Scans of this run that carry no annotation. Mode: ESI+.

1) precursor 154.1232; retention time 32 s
> 30 % | 154.1223
≤ 10 % | 83.0490, 86.0596, 86.0958, 88.9527, 95.0859, 124.9791, 125.0429, 126.0541, 131.0198, 134.9440, 139.9793, 141.9613, 151.9730

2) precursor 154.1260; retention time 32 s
> 30 % | 154.1223
≤ 10 % | 88.9523, 110.0741, 112.0038, 113.0716, 126.0941, 126.9658, 130.9840, 131.9717, 134.9404, 136.0375, 136.0715, 144.0357, 152.0414

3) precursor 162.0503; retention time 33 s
> 30 % | 114.0898, 119.0432, 131.9763, 134.0523, 139.9807

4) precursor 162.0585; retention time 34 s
> 30 % | 162.0550
10–30 % | 144.0413
≤ 10 % | 84.0816, 89.0382, 99.0433, 107.0476, 117.0355, 125.0547, 134.0567, 148.0352, 151.0436, 157.0323

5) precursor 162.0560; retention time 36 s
> 30 % | 162.0553
10–30 % | 116.0499
≤ 10 % | 84.9612, 92.0558, 110.9977, 115.0714, 133.0528, 134.0595, 135.9876, 144.0493, 147.9845

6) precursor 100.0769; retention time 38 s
> 30 % | 100.0764
≤ 10 % | 96.0083

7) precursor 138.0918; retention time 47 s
> 30 % | 138.0935
10–30 % | 126.0424, 135.0470
≤ 10 % | 90.9494, 113.0765, 115.9678

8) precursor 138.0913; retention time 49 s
> 30 % | 138.0932
10–30 % | 126.0478, 135.0508
≤ 10 % | 114.9727, 126.9714, 135.0386

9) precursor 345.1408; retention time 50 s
> 30 % | 345.1420
10–30 % | 241.0947, 255.1069, 277.0940, 343.1277
≤ 10 % | 126.0353, 172.1322, 195.0891, 215.1381, 221.1308, 230.0749, 308.3796, 325.1089, 336.0273

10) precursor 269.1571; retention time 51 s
> 30 % | 81.0705, 83.0470, 83.0809, 87.0443, 125.0687, 161.0468, 169.0963, 170.0581, 177.1210, 191.0325, 223.0898, 237.0361, 240.1577, 241.0099

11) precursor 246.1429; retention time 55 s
> 30 % | 246.1459
10–30 % | 101.0605, 110.0246, 114.0592, 123.0572, 124.0876, 131.0444, 165.1048, 170.0633, 188.0846, 200.0648, 213.1083, 221.8003, 222.9369

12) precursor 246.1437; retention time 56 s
> 30 % | 246.1458
10–30 % | 86.0969, 95.0485, 114.0697, 127.0816, 128.0912, 160.0363, 162.1051, 173.0771, 190.9623, 201.1316, 209.2553, 228.0879, 239.0342

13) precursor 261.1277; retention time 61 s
> 30 % | 261.1294
10–30 % | 149.0145, 164.9129, 181.9859, 208.9479, 225.0474
≤ 10 % | 85.0264, 125.0751, 153.0701, 175.0345, 196.0471, 200.1278, 219.0090, 244.1138

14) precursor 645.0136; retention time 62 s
> 30 % | 130.0825, 204.9745, 237.0522, 313.1815, 391.9612, 415.9659, 444.8929, 473.9310, 499.8756, 500.0339, 553.0128, 597.9601, 619.9641, 641.5187

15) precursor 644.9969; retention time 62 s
> 30 % | 284.1266, 299.0149, 309.9942, 349.0648, 358.1305, 361.0067, 410.9548, 461.0272, 494.1738, 500.0948, 544.4031, 569.0290, 642.1993, 643.2736

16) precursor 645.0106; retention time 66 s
> 30 % | 358.8120, 526.6075, 540.0582, 603.0179, 641.5549, 643.0006, 645.0068
10–30 % | 223.1091, 286.0956, 341.0001, 353.9500, 607.0898, 642.0013, 643.4390

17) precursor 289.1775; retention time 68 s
> 30 % | 144.1031, 289.1761
10–30 % | 126.0900, 154.0821
≤ 10 % | 138.0152, 146.1098, 149.0725, 155.0882, 183.0960, 202.0964, 232.8836, 246.9023, 268.0308, 280.9225

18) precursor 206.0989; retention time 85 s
> 30 % | 146.0597, 188.0706
10–30 % | 118.0657, 132.0816, 144.0817, 159.0908, 189.0745
≤ 10 % | 130.0666, 160.0943, 161.0759, 163.9422, 170.0607, 181.9532, 186.9550

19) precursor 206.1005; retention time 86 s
> 30 % | 146.0604, 188.0696
10–30 % | 118.0638, 132.0801, 144.0821, 159.0907, 189.0732
≤ 10 % | 130.0672, 143.0741, 144.0554, 160.0762, 170.0608, 181.9534, 206.0978

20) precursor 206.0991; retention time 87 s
> 30 % | 146.0617, 188.0699
10–30 % | 118.0645, 132.0803, 144.0792, 159.0947, 189.0748
≤ 10 % | 128.9541, 131.0762, 142.0600, 163.9404, 170.0651

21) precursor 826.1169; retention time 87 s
> 30 % | 188.0716, 205.0958, 622.0318
10–30 % | 206.1030, 456.0078, 475.9899, 549.4539
≤ 10 % | 201.0576, 309.9419, 495.0085, 597.0235, 623.0410, 711.5559, 735.9203

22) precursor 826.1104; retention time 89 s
> 30 % | 188.0692, 622.0283
10–30 % | 146.0612, 205.1023, 269.9399, 413.9821, 498.9659, 540.0146, 623.0217, 783.3441
≤ 10 % | 175.8255, 189.0760, 552.1348, 558.0148

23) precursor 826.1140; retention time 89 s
> 30 % | 622.0241
10–30 % | 205.0989, 540.0081, 621.9756, 623.0455
≤ 10 % | 188.0715, 189.0748, 205.0572, 232.9224, 393.9724, 413.3854, 477.9919, 705.7075, 820.7155

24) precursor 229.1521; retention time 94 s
> 30 % | 86.0959, 116.0714, 229.1548
10–30 % | 128.9663, 133.9887, 153.9522, 163.9030, 207.9975, 214.0134
≤ 10 % | 109.0256, 117.0728, 126.0673, 163.9637, 169.0571

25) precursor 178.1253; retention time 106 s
> 30 % | 178.1244
10–30 % | 119.0484, 148.0589, 156.9697
≤ 10 % | 91.0584, 155.0563, 157.9975, 166.0605, 167.0246

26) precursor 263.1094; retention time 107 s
> 30 % | 261.1310
≤ 10 % | 84.0456, 109.0617, 165.1057, 185.0111, 185.8983, 203.0962, 209.9581, 215.1062, 229.1329, 241.8370, 246.1393, 261.0648, 263.1060

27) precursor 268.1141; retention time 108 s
> 30 % | 103.0402, 119.0693, 221.1036, 253.1318
10–30 % | 87.0433, 103.0749, 104.0429, 147.0672, 163.0938, 207.1216
≤ 10 % | 101.0590, 152.0843, 153.0584, 195.0355

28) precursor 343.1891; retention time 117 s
> 30 % | 343.1852
10–30 % | 243.1427
≤ 10 % | 119.0669, 138.0899, 160.0736, 164.1001, 226.1028, 244.8645, 274.0891, 282.1176, 299.1246, 326.1236, 341.1492, 341.2368

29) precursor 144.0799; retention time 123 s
> 30 % | 144.0814
10–30 % | 84.9607
≤ 10 % | 104.0086, 122.0210, 135.0072, 140.0018, 142.0668

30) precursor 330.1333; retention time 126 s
> 30 % | 191.0946, 265.1322, 283.1746, 311.1337
10–30 % | 89.0608, 103.0404, 103.0765, 116.0699, 211.1040, 252.9212, 253.1434, 272.0878, 328.1227, 328.1673

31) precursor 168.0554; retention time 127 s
> 30 % | 168.0554
10–30 % | 126.0438, 139.0528, 148.0582
≤ 10 % | 84.9591, 100.9937, 117.0441, 117.1596, 125.9886, 133.0313, 142.0410, 143.9965, 147.0431, 162.0094

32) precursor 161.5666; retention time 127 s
> 30 % | 126.0430, 139.0514, 148.0565
10–30 % | 91.0254, 100.0289, 100.9921, 104.0296, 113.0380, 117.0368, 119.0044, 127.0484, 137.0094, 148.0363
≤ 10 % | 135.8361

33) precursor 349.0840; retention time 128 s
> 30 % | 349.0817
10–30 % | 133.0166, 177.0455, 221.0704
≤ 10 % | 95.0841, 115.0524, 179.0186, 218.0304, 223.0180, 249.0471, 259.0563, 307.1279, 315.1385, 331.1287

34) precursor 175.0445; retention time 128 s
> 30 % | 175.0445
10–30 % | 133.0334, 146.0416, 155.0478
≤ 10 % | 87.0347, 95.0264, 111.0226, 115.0068, 123.0241, 126.0475, 140.1149, 142.0400, 150.9985, 151.0269

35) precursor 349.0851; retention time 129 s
> 30 % | 349.0857
10–30 % | 221.0711
≤ 10 % | 190.0500, 195.0560, 220.1065, 239.0840, 251.0765, 287.0953, 291.0763, 314.0981, 316.0410, 331.1241, 334.1660, 347.1743

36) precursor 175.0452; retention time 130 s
> 30 % | 175.0438
10–30 % | 146.0435, 155.0466
≤ 10 % | 98.0136, 100.0278, 102.0476, 104.0322, 107.0169, 122.0412, 124.0295, 133.0350, 133.9250, 152.0592, 164.0547

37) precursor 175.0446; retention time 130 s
> 30 % | 175.0445
10–30 % | 133.0331, 135.0519, 146.0442, 155.0481
≤ 10 % | 113.9624, 124.0303, 126.0903, 133.9254, 142.0393, 151.9350, 156.0989, 159.0750, 173.0268

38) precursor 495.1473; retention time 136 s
> 30 % | 495.1473
10–30 % | 493.1775
≤ 10 % | 118.9739, 142.9383, 164.0494, 167.0795, 315.1596, 336.1676, 375.1935, 379.0788, 415.1911, 479.2068, 486.6805, 493.2320

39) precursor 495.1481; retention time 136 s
> 30 % | 495.1494
≤ 10 % | 124.0695, 162.0887, 187.0865, 227.9973, 285.1383, 301.0635, 334.1077, 337.1451, 340.0462, 375.2038, 435.4683, 493.1818, 493.2532

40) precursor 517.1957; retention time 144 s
> 30 % | 437.2386
10–30 % | 196.1111, 249.1090, 438.2425
≤ 10 % | 142.0170, 262.1193, 380.1821, 392.1508, 399.0947, 471.0803, 498.0799, 505.6893, 515.2267, 515.2750

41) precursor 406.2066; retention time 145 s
> 30 % | 404.1747, 406.2021
10–30 % | 151.0440, 188.1339, 211.0872, 241.1078, 257.0880, 261.1342, 263.1117, 290.1231, 305.1583, 319.1302, 383.2307, 404.2156

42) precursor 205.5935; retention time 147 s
> 30 % | 161.0667, 183.0779
10–30 % | 139.0532, 163.0282, 181.0378, 189.0444
≤ 10 % | 100.9914, 126.0462, 135.0471, 140.0174, 145.0143, 148.0559, 165.0351, 184.0790

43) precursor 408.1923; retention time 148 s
> 30 % | 349.1840, 408.1921
10–30 % | 350.1874

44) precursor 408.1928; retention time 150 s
> 30 % | 349.1834, 408.1917
10–30 % | 350.1866

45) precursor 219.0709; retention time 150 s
> 30 % | 219.0701
10–30 % | 126.0441, 155.0466, 161.0655, 168.0565, 190.0693
≤ 10 % | 117.0411, 131.0782, 139.0533, 146.0409, 148.0567, 159.0519, 163.0262, 181.0639

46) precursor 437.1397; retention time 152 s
> 30 % | 435.2146, 437.1375
10–30 % | 379.1298
≤ 10 % | 136.0979, 177.0447, 215.1016, 225.0779, 265.0953, 299.1782, 306.2094, 353.1223, 363.1080, 421.1686, 435.2854

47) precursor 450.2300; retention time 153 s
> 30 % | 86.0924, 187.0719, 191.0812, 210.0909, 222.0198, 246.0904, 257.1023, 273.0943, 321.1137, 329.0789, 418.3029, 437.1116, 446.5079, 450.2246

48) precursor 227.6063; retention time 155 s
> 30 % | 161.0651, 183.0793, 205.0917, 207.0560
10–30 % | 126.0450, 139.0518, 145.0186, 163.0288, 174.0734, 181.0407, 189.0437, 206.0946
≤ 10 % | 89.0579, 148.0579

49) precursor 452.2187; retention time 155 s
> 30 % | 393.2097, 452.2194
≤ 10 % | 394.2126

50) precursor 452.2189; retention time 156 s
> 30 % | 393.2095, 452.2189
≤ 10 % | 394.2131, 395.2128

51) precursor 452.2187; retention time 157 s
> 30 % | 393.2094, 452.2189
≤ 10 % | 394.2139

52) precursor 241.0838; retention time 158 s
> 30 % | 168.0541, 241.0842
10–30 % | 146.0418, 155.0472, 161.0650, 181.0650, 190.0682, 212.0816
≤ 10 % | 139.0508, 159.0502, 169.0549, 195.0535, 203.0762, 218.0879

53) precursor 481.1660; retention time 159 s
> 30 % | 481.1654
≤ 10 % | 82.0473, 229.0722, 247.0853, 335.1294, 346.1513, 393.2087, 394.1997, 420.2248, 423.1608, 423.2369, 433.0848, 478.1924, 479.2428

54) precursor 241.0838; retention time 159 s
> 30 % | 241.0851
10–30 % | 148.0565, 155.0468, 159.0457, 161.0646, 168.0528, 181.0605, 190.0674, 203.0729
≤ 10 % | 117.0413, 132.0426, 151.0390, 189.0352, 233.0696

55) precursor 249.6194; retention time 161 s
> 30 % | 205.0920, 207.0538, 227.1053
10–30 % | 145.0168, 161.0649, 163.0278, 174.0714, 181.0379, 183.0772, 189.0436, 225.0659, 233.0696
≤ 10 % | 139.0528, 196.0843

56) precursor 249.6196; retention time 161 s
> 30 % | 161.0656, 183.0770, 189.0437, 205.0916, 207.0525, 227.1052, 233.0688
10–30 % | 139.0544, 145.0179, 148.0581, 163.0273, 174.0734, 181.0384, 225.0663

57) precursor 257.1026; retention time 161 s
> 30 % | 147.0396, 160.0441, 182.0590, 183.0759, 204.0733, 205.0165, 257.1023
10–30 % | 138.0338, 178.9974, 205.0903, 226.0897, 227.1062, 235.0892, 249.0465

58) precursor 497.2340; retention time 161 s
> 30 % | 495.2410
10–30 % | 437.2352, 497.2382
≤ 10 % | 438.2408

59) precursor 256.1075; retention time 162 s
> 30 % | 256.1073
10–30 % | 161.0636, 168.0541, 183.0790, 205.0892, 227.1054
≤ 10 % | 139.0532, 146.0424, 147.0383, 159.0484, 163.0273, 174.0721, 196.0860, 251.0804

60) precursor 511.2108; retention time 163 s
> 30 % | 509.2201
10–30 % | 451.2148, 511.2148
≤ 10 % | 393.2091, 452.2175

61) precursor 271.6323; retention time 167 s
> 30 % | 207.0540, 249.1176, 251.0798
10–30 % | 139.0515, 161.0665, 163.0272, 174.0750, 181.0388, 183.0771, 189.0446, 196.0868, 227.1050, 233.0712
≤ 10 % | 145.0179

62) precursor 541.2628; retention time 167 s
> 30 % | 539.2673
10–30 % | 481.2616, 541.2665
≤ 10 % | 482.2643

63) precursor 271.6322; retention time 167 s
> 30 % | 145.0188, 161.0650, 207.0557, 227.1042, 233.0678, 249.1180, 251.0819
10–30 % | 89.0600, 163.0279, 181.0397, 183.0779, 189.0446, 196.0846, 205.0941

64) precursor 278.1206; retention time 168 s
> 30 % | 278.1206
10–30 % | 161.0648, 205.0909
≤ 10 % | 155.0474, 159.0494, 168.0565, 174.0722, 181.0651, 183.0768, 207.0565, 218.1015, 225.0909, 227.1036, 251.0844

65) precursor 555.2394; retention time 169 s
> 30 % | 553.2469
10–30 % | 495.2412, 555.2455
≤ 10 % | 437.2356, 496.2462

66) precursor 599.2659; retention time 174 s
> 30 % | 599.2651
≤ 10 % | 146.0242, 177.0465, 189.0448, 207.0553, 233.0707, 251.0808, 257.0674, 277.0985, 293.1447, 303.1067, 539.2684, 541.2520, 597.2703

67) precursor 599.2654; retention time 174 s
> 30 % | 597.2726
10–30 % | 539.2679
≤ 10 % | 481.2622, 540.2712, 599.2730

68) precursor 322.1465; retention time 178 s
> 30 % | 322.1472
10–30 % | 164.0697, 168.0545, 207.0557
≤ 10 % | 136.0762, 163.0285, 181.0599, 182.0820, 183.0795, 203.0747, 205.0909, 247.0978, 251.0833, 277.0964

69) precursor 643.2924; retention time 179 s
> 30 % | 641.2984, 643.2928
10–30 % | 583.2949
≤ 10 % | 525.2881, 584.2963, 585.3032

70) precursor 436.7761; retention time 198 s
> 30 % | 89.0604, 133.0864, 177.1133
10–30 % | 80.0553, 87.0435, 103.0385, 131.0718, 144.0777, 166.0923, 188.1057, 199.1269, 221.1401, 428.2618, 435.2125

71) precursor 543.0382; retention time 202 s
> 30 % | 266.0128, 311.9994, 355.9713, 357.9700, 543.0325
10–30 % | 191.9533, 265.0016, 268.0095, 293.9835, 356.9760, 358.9738
≤ 10 % | 274.9996, 276.0076, 313.9991

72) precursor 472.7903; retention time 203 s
> 30 % | 89.0600, 133.0868, 177.1120
10–30 % | 87.0448, 102.0689, 103.0417, 124.0814, 131.0710, 146.0943, 155.0991, 190.1174, 199.1253, 221.1391
≤ 10 % | 195.0911

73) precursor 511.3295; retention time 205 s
> 30 % | 89.0608, 133.0874, 177.1154, 188.1048, 505.2924, 509.2762
10–30 % | 144.0782, 199.1252, 221.1375, 232.1265, 276.1592, 502.8199, 509.7798, 511.3280

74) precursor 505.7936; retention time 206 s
> 30 % | 89.0606, 133.0855, 166.0916, 177.1105, 221.1412
10–30 % | 87.0444, 144.0784, 175.0948, 178.1161, 188.0999, 210.1167, 243.1535, 254.1409, 503.3116

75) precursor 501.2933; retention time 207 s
> 30 % | 89.0606, 103.0403, 133.0848, 155.0972, 177.1112, 243.1541
10–30 % | 80.0551, 87.0445, 175.0965, 199.1303, 221.1364, 222.1370, 309.1898, 498.2567

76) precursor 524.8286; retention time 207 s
> 30 % | 89.0594, 133.0868, 177.1122, 523.2738
10–30 % | 90.0632, 124.0816, 166.0913, 188.0992, 199.1227, 221.1431, 243.1488, 265.1622
≤ 10 % | 131.0695, 232.1246

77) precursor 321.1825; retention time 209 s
> 30 % | 150.0919, 168.1008, 178.0863, 196.0985, 303.1709, 321.1841
10–30 % | 126.0925, 136.0749, 170.1133, 215.1309, 252.8847, 275.1750, 293.1829, 304.1820

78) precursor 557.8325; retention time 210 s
> 30 % | 89.0606, 133.0866, 177.1131, 549.3217, 557.8345
10–30 % | 102.0687, 188.1046, 232.1350, 254.1431, 538.3306, 546.8412, 547.3334, 549.8195, 550.3188

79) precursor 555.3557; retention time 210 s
> 30 % | 89.0592, 133.0871, 177.1153, 188.1031, 221.1416, 546.8434, 547.3430, 549.3161, 549.8176, 553.2975
10–30 % | 232.1320, 276.1524, 552.2802, 553.8099

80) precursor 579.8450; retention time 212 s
> 30 % | 89.0612, 133.0887, 177.1145, 571.3323, 579.8469
10–30 % | 144.0786, 188.1057, 193.0532, 210.1191, 237.0755, 568.8546, 571.8383, 577.3680, 577.8724

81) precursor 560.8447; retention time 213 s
> 30 % | 89.0607, 133.0864, 177.1122
10–30 % | 87.0461, 102.0693, 103.0384, 146.0956, 147.0681, 155.0955, 199.1229, 221.1353, 243.1489
≤ 10 % | 90.0631, 168.1091

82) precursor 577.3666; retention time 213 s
> 30 % | 89.0615, 133.0850, 177.1126, 188.1076, 568.8491, 571.3288, 574.2917
10–30 % | 144.0784, 232.1353, 276.1568, 569.3538, 575.3209, 575.8190, 577.3715

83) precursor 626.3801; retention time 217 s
> 30 % | 623.0316, 624.0339
10–30 % | 89.0590, 133.0858, 177.1125, 221.1405
≤ 10 % | 155.0972, 243.1517, 245.9397, 265.1649, 541.0052, 622.0299, 623.8730, 624.3787

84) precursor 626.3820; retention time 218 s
> 30 % | 623.0322
10–30 % | 89.0597, 133.0867, 177.1124, 624.0336
≤ 10 % | 124.0793, 199.1256, 221.1384, 243.1499, 245.9378, 265.1637, 476.9963, 541.0104, 622.0255

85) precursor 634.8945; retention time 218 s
> 30 % | 89.0596, 133.0872, 177.1142, 221.1372, 243.1529, 254.1448, 633.3414
10–30 % | 80.0527, 87.0448, 134.0913, 188.1061, 232.1322, 631.3692, 634.8944

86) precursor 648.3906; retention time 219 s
> 30 % | 89.0590, 133.0871, 177.1118, 221.1388, 645.8853, 646.3886
10–30 % | 80.0544, 87.0448, 124.0802, 199.1270, 210.1151, 243.1513, 265.1649, 637.3733

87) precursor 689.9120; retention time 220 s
> 30 % | 89.0587, 133.0853, 681.3987, 687.4389, 687.9355, 689.9103
10–30 % | 175.1029, 177.1119, 180.1044, 232.1258, 243.1558, 613.3431, 678.9138, 681.8973

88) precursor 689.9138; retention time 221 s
> 30 % | 89.0602, 133.0850, 681.3971, 687.4320, 687.9332, 689.9116
10–30 % | 166.0873, 177.1118, 206.0882, 232.1310, 678.9216, 679.4266, 679.9133, 681.8986

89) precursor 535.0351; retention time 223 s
> 30 % | 302.9895, 348.9757, 535.0348
10–30 % | 183.9524, 188.0738, 201.9619, 293.9571, 303.9914, 319.9895
≤ 10 % | 278.9904, 301.9803, 347.9692, 349.9771, 533.0414

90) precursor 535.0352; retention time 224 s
> 30 % | 302.9888, 535.0347
10–30 % | 188.0742, 201.9629, 348.9760
≤ 10 % | 183.9520, 278.9907, 293.9581, 301.9812, 303.9908, 311.9681, 319.9897, 349.9783, 533.0391

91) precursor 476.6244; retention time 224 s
> 30 % | 89.0600, 102.0678, 124.0817, 133.0851, 177.1137
10–30 % | 80.0535, 111.0719, 117.0927, 146.0943, 155.0978, 168.1042, 199.1258, 221.1367, 283.1769

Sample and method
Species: Homo sapiens
MS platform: maXis
Study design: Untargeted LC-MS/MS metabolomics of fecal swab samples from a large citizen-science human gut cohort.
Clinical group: unhealthy (not otherwise specified)
Material: feces
Extract: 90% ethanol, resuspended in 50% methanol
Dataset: AmericanGut3K dataset
